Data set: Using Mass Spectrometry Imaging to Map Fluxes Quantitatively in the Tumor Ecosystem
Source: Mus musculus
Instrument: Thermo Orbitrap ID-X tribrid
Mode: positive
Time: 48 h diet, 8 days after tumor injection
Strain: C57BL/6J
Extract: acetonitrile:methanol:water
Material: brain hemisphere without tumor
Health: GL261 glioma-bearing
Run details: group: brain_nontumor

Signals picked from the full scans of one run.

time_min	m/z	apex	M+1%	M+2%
6.87	88.112	9.7e4	5	-
6.87	210.087	8.1e4	15	-
6.90	130.050	6.9e5	-	-
6.90	489.115	3.9e5	14	3
6.93	176.103	2.4e5	7	-
6.93	159.076	2.0e5	7	-
6.96	560.079	8.9e5	14	4
6.99	159.076	3.4e5	4	-
6.99	88.112	1.3e5	5	-
6.99	157.011	7.7e4	-	-
7.02	92.037	3.7e5	-	-
7.02	608.089	3.5e5	20	4
7.02	137.045	1.9e5	-	-
7.02	277.139	1.7e5	12	-
7.02	204.087	9.5e4	10	-
7.05	92.036	7.5e4	-	-
7.08	156.077	5.8e5	5	-
7.08	137.046	3.9e5	3	1
7.08	349.054	3.4e5	9	1
7.08	104.071	2.5e5	-	-
7.08	81.045	9.0e4	-	-
7.08	156.075	8.0e4	-	-
7.11	142.026	7.0e5	2	-
7.11	241.129	2.6e5	10	-
7.11	144.982	1.4e5	3	39
7.18	283.045	1.6e5	4	-
7.20	428.037	2.2e6	10	2
7.20	232.129	4.0e5	8	-
7.20	569.056	1.8e5	12	-
7.20	122.096	9.1e4	9	-
7.24	142.025	1.1e5	15	-
7.27	102.127	2.2e5	-	-
7.27	88.112	1.6e5	-	-
7.30	148.060	1.1e5	-	-
7.33	184.073	1.3e6	-	-
7.33	79.042	9.7e4	-	-
7.36	212.095	6.9e5	-	-
7.36	146.117	6.6e5	7	-
7.36	233.113	4.5e5	8	-
7.36	338.076	1.5e5	7	-
7.36	216.087	1.1e5	8	-
7.36	198.097	1.1e5	7	-
7.36	146.116	9.3e4	-	-
7.38	92.037	3.7e5	-	-
7.38	308.091	3.2e5	12	5
7.38	203.053	2.6e5	5	-
7.38	437.134	1.3e5	16	-
7.41	146.118	6.0e5	8	-
7.41	91.029	7.8e4	5	-
7.48	447.068	2.4e5	11	3
7.48	324.059	1.8e5	9	-
7.51	147.076	1.5e5	-	-
7.51	104.071	9.7e4	-	-
7.54	399.145	1.3e5	15	6
7.57	144.102	1.2e5	7	-
7.60	233.150	7.7e5	11	1
7.60	81.045	9.6e4	-	-
7.60	122.096	9.2e4	-	-
7.60	91.029	8.3e4	-	-
7.64	92.037	3.6e5	-	-
7.67	405.010	2.6e5	10	3
7.67	584.089	1.4e5	18	4
7.70	212.092	8.1e4	-	-
7.70	104.071	8.0e4	-	-
7.73	364.065	1.6e6	11	2
7.73	92.036	1.1e5	15	-
7.73	727.123	9.9e4	18	-
7.73	291.130	7.4e4	10	-
7.76	152.057	2.8e5	4	-
7.76	102.128	2.7e5	-	-
7.76	386.047	1.8e5	9	-
7.76	88.112	1.3e5	-	-
7.86	156.077	2.9e5	-	-
7.86	110.071	1.3e5	-	-
7.92	277.103	4.0e5	9	-
7.92	261.037	1.8e5	5	-
7.99	508.003	5.7e5	10	3
7.99	132.077	3.9e5	-	-
8.02	242.642	7.8e4	23	-
8.05	148.060	2.6e5	5	-
8.05	110.071	1.3e5	4	-
8.05	81.045	7.7e4	-	-
8.09	92.037	3.3e5	4	-
8.12	130.050	2.0e5	4	-
8.12	84.044	1.0e5	-	-
8.15	305.098	1.3e6	13	1
8.15	327.080	9.3e5	12	-
8.15	631.171	7.4e5	24	5
8.15	212.095	6.1e5	-	-
8.15	343.054	1.5e5	13	7
8.15	609.189	8.6e4	26	-
8.15	287.087	8.2e4	10	-
8.18	613.159	2.4e5	22	7
8.18	79.042	8.2e4	-	-
8.27	176.971	2.3e6	0	1
8.27	176.969	3.4e5	3	7
8.27	158.960	1.3e5	-	-
8.34	352.935	9.2e5	2	2
8.34	92.037	2.8e5	5	-
8.34	528.899	1.4e5	3	4
8.34	193.998	8.3e4	-	-
8.37	144.982	7.3e4	-	-
8.40	352.928	1.0e5	-	-
8.43	88.112	1.6e5	-	-
8.53	444.032	3.3e5	11	2
8.53	81.045	7.6e4	-	-
8.62	88.112	1.5e5	5	-
8.62	122.096	9.6e4	7	-
8.66	92.037	2.8e5	-	-
8.69	198.953	1.2e5	-	-
8.85	104.107	7.0e4	-	-
8.92	122.096	7.7e4	-	-
8.95	104.106	4.9e5	-	-
8.98	464.081	3.1e5	16	2
9.11	104.107	1.5e7	5	-
9.11	176.971	1.4e6	-	-
9.11	105.110	1.0e6	2	-
9.11	105.109	2.0e5	11	-
9.17	92.037	2.5e5	-	-
9.17	523.998	9.2e4	15	-
9.43	176.971	1.4e6	-	-
9.43	122.096	8.1e4	-	-
9.46	104.107	3.0e5	-	-
9.65	176.971	1.4e6	1	-
9.65	92.037	2.4e5	-	-
9.65	158.961	1.2e5	-	-
9.69	79.042	7.4e4	-	-
9.81	189.159	1.7e5	-	-
9.85	322.077	1.0e5	11	-
9.85	144.982	8.0e4	-	-
9.91	189.160	3.3e5	8	-
9.98	144.982	7.2e4	-	-
10.04	158.961	1.1e5	-	-
10.08	92.037	2.0e5	5	-
10.08	74.096	8.3e4	-	-
10.27	158.961	1.2e5	-	-
10.30	176.971	1.3e6	1	1
10.30	74.096	8.8e4	4	-
10.63	158.961	1.1e5	-	-
10.69	92.037	1.8e5	-	-
10.69	74.096	1.0e5	3	-
10.83	198.953	1.7e5	-	-
10.86	92.037	1.5e5	5	-
11.02	74.096	1.0e5	4	-
11.02	144.982	9.8e4	4	-
11.02	122.096	9.2e4	7	-
11.05	147.113	8.6e4	5	-
11.25	74.096	1.2e5	-	-
11.28	92.037	1.7e5	-	-
11.35	198.953	1.6e5	-	-
11.38	74.096	9.3e4	-	-
11.48	175.119	3.1e5	5	-
11.48	92.037	1.7e5	-	-
11.48	74.096	1.1e5	3	-
11.48	158.961	1.0e5	-	-
11.51	176.971	1.3e6	1	-
11.71	92.037	1.4e5	-	-
11.71	74.096	1.1e5	5	-
11.71	158.961	1.0e5	-	-
11.97	158.961	1.1e5	-	-
11.97	74.096	1.0e5	-	-
12.00	160.076	7.9e4	9	-
12.07	212.092	6.9e4	-	-
12.20	158.961	9.7e4	-	-
12.20	74.096	9.7e4	-	-
12.23	144.982	1.0e5	-	-
12.33	122.096	7.8e4	-	-
12.36	74.096	1.1e5	4	-
12.36	158.961	9.7e4	-	-
12.43	176.971	1.2e6	1	-
12.46	92.037	1.2e5	-	-
12.46	144.982	1.1e5	-	-
12.59	92.037	1.1e5	5	-
12.66	212.092	8.5e4	9	27
12.69	212.095	6.2e5	6	4
12.69	122.096	7.0e4	-	-
12.72	176.971	1.2e6	-	-
12.85	176.971	1.2e6	1	1
12.92	92.037	8.4e4	-	-
12.98	198.953	2.3e5	-	-
12.98	144.982	7.6e4	-	-
13.05	128.953	3.1e5	-	-
13.11	128.953	1.2e6	-	-
13.11	198.953	2.3e5	-	-
13.14	234.077	8.0e4	6	-
13.18	168.946	4.3e5	1	1
13.21	274.905	1.0e5	-	-
13.21	234.914	9.5e4	-	-
13.27	128.953	5.7e6	1	-
13.27	234.918	1.2e6	2	1
13.27	274.910	1.1e6	2	1
13.27	168.946	6.1e5	1	1
13.27	340.882	5.5e5	3	2
13.27	380.875	2.2e5	3	2
13.27	424.865	1.1e5	5	2
13.30	128.952	1.2e6	4	2
13.30	234.914	1.9e5	-	-
13.30	274.906	1.4e5	-	-
13.30	446.846	1.4e5	4	2
13.30	144.982	9.8e4	4	-
